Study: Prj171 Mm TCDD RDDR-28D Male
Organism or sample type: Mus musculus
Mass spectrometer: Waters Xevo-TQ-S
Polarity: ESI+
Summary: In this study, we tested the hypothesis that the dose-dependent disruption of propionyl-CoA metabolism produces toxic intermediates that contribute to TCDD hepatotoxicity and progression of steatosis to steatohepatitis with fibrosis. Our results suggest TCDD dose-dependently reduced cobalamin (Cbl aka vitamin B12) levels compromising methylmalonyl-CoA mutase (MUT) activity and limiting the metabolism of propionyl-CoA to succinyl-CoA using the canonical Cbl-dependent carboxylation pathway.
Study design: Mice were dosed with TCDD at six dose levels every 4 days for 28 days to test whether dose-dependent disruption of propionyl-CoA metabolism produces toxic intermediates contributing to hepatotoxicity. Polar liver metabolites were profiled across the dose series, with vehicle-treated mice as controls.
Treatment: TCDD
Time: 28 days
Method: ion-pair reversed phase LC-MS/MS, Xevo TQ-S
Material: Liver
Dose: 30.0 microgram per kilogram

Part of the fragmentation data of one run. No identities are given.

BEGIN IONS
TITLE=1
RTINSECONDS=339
150.1000 999
156.1000 299
END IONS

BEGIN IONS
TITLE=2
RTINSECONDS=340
150.1000 999
156.1000 265
END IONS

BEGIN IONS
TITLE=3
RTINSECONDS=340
150.1000 999
156.1000 242
END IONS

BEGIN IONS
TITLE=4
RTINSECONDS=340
150.1000 999
156.1000 187
END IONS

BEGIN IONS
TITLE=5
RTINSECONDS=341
150.1000 999
156.1000 192
194.0000 21
END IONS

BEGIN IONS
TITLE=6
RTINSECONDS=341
150.1000 999
156.1000 167
END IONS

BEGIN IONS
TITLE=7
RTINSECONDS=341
150.1000 999
156.1000 206
END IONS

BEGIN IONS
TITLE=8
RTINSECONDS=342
150.1000 999
156.1000 209
END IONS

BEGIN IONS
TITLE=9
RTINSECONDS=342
150.1000 999
156.1000 199
END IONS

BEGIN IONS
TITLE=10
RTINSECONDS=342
150.1000 999
156.1000 204
END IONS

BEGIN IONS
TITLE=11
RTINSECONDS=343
150.1000 999
156.1000 214
END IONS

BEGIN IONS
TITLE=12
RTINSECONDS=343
150.1000 999
156.1000 222
END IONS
